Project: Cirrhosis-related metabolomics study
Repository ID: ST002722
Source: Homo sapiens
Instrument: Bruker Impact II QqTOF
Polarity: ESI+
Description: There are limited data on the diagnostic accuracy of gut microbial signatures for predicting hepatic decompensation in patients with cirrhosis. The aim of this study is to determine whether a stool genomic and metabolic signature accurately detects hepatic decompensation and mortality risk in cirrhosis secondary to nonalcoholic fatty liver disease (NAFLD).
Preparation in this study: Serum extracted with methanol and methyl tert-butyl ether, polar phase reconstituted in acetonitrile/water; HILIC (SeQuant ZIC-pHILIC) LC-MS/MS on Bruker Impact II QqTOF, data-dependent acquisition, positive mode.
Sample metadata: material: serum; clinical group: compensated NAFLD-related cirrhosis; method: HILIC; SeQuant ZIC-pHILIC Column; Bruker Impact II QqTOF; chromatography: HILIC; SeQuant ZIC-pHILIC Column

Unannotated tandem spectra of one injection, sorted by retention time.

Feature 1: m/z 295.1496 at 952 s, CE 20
peak	MZ	Intensity
1	70.0651	1000

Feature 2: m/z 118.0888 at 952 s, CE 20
peak	MZ	Intensity
1	118.0875	1000

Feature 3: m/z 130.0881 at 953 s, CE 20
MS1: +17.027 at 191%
peak	MZ	Intensity
1	70.0653	1000

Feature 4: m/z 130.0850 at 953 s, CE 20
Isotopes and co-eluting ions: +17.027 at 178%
peak	MZ	Intensity
1	70.0649	1000

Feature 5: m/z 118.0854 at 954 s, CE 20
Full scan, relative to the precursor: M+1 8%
peak	MZ	Intensity
1	118.0866	1000

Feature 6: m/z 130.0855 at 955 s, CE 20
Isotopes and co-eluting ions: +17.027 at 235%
peak	MZ	Intensity
1	84.0811	1000

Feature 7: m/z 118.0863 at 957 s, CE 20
peak	MZ	Intensity
1	118.0863	1000

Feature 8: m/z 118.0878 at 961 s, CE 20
peak	MZ	Intensity
1	118.0872	1000

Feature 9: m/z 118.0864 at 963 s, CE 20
peak	MZ	Intensity
1	118.0870	1000

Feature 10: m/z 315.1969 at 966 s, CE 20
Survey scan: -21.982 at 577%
peak	MZ	Intensity
1	169.0956	1000

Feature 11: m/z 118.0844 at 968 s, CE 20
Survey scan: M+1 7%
peak	MZ	Intensity
1	118.0865	1000

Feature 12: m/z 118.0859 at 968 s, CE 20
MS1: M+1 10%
peak	MZ	Intensity
1	118.0866	1000

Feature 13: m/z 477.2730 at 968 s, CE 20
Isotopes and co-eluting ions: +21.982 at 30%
peak	MZ	Intensity
1	147.1125	1000
2	331.1660	824

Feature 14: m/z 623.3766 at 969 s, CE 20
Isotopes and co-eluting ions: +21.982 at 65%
peak	MZ	Intensity
1	331.1638	1000
2	477.2712	957
3	147.1129	408

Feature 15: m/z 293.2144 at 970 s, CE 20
peak	MZ	Intensity
1	147.1133	1000
2	130.0865	391
3	84.0808	231
4	148.1166	60

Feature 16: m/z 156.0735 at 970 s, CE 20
peak	MZ	Intensity
1	110.0712	1000
2	83.0598	491
3	98.9755	464

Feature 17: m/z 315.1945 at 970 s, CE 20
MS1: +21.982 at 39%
peak	MZ	Intensity
1	169.0952	1000
2	170.0982	100

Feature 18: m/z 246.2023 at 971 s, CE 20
peak	MZ	Intensity
1	246.2057	1000
2	88.0762	291

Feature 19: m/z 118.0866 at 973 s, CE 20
peak	MZ	Intensity
1	118.0871	1000

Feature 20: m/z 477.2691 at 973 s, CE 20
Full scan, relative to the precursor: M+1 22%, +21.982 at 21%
peak	MZ	Intensity
1	331.1625	1000
2	147.1135	865

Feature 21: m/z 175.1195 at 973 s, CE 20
peak	MZ	Intensity
1	70.0650	1000

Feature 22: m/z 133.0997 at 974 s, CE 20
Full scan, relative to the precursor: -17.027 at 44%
peak	MZ	Intensity
1	70.0651	1000
2	85.0839	800
3	116.0714	328

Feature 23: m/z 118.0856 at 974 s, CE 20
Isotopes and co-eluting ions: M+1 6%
peak	MZ	Intensity
1	118.0858	1000

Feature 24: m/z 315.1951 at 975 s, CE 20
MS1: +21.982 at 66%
peak	MZ	Intensity
1	169.0949	1000
2	170.0966	109

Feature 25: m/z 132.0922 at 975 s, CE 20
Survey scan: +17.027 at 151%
peak	MZ	Intensity
1	84.0807	1000
2	130.0872	193
3	70.0648	112
4	85.0841	99

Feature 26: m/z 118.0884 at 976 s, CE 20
peak	MZ	Intensity
1	118.0864	1000

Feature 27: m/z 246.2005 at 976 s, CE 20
peak	MZ	Intensity
1	88.0755	1000
2	106.0863	990

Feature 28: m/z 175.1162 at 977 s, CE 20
peak	MZ	Intensity
1	70.0653	1000

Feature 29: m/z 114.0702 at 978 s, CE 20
peak	MZ	Intensity
1	70.0652	1000

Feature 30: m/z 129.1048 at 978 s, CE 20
peak	MZ	Intensity
1	84.0808	1000
2	85.0837	42
